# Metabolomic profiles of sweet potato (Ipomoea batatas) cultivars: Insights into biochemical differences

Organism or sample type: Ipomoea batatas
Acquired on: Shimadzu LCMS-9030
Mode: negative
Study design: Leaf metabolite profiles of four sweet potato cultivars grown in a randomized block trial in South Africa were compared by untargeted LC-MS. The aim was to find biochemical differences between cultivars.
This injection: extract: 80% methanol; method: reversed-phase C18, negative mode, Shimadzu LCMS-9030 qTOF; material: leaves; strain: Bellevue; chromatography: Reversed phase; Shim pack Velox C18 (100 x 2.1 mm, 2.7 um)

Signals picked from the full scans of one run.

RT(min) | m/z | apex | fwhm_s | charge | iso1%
8.31 | 447.7053 | 1.1e3 | 3 | - | -
8.32 | 447.8105 | 1.5e3 | 3 | - | -
8.32 | 421.5643 | 1.2e3 | 5 | - | -
8.32 | 868.4823 | 1.7e3 | 6 | - | -
8.32 | 424.1130 | 1.7e3 | 2 | - | -
8.32 | 421.6716 | 1.1e3 | 2 | - | -
8.33 | 893.4947 | 3.6e3 | 7 | 1 | 50
8.33 | 423.1796 | 1.4e3 | 7 | - | -
8.33 | 422.3349 | 1.1e3 | 2 | - | -
8.33 | 423.9595 | 1.0e3 | 2 | - | -
8.34 | 447.3787 | 3.8e3 | 4 | - | -
8.34 | 563.1707 | 1.2e3 | 21 | - | -
8.34 | 447.8732 | 9.9e2 | 3 | - | -
8.34 | 549.1913 | 9.3e2 | 5 | - | -
8.34 | 421.4830 | 1.0e3 | 3 | - | -
8.34 | 424.5541 | 2.1e3 | 12 | - | -
8.34 | 424.5049 | 1.8e3 | 20 | - | -
8.34 | 421.3369 | 1.7e3 | 3 | - | -
8.34 | 279.1578 | 1.5e3 | 1 | - | -
8.35 | 447.3602 | 1.4e3 | 6 | - | -
8.35 | 564.1786 | 1.3e3 | 12 | - | -
8.35 | 425.5400 | 1.3e3 | 7 | - | -
8.35 | 423.8758 | 3.0e3 | 1 | - | -
8.35 | 447.3912 | 2.2e3 | 1 | - | -
8.35 | 424.5814 | 2.1e3 | 19 | 3 | 46
8.36 | 424.6274 | 2.0e3 | 13 | - | -
8.36 | 424.4304 | 1.4e3 | 10 | - | -
8.36 | 425.0389 | 1.3e3 | 12 | - | -
8.36 | 425.1410 | 1.1e3 | 20 | - | -
8.36 | 424.8942 | 9.3e2 | 10 | - | -
8.36 | 429.3017 | 1.8e3 | 7 | 1 | 41
8.37 | 424.3584 | 2.8e3 | 11 | - | -
8.37 | 423.8078 | 2.3e3 | 10 | - | -
8.37 | 423.5424 | 2.1e3 | 2 | - | -
8.37 | 542.1520 | 1.9e3 | 6 | 1 | 36
8.37 | 422.3417 | 1.1e3 | 3 | - | -
8.37 | 425.6204 | 1.1e3 | 12 | - | -
8.37 | 424.1944 | 1.6e3 | 9 | 3 | 98
8.37 | 424.7805 | 1.6e3 | 11 | - | -
8.37 | 423.5826 | 2.7e3 | 11 | 3 | 79
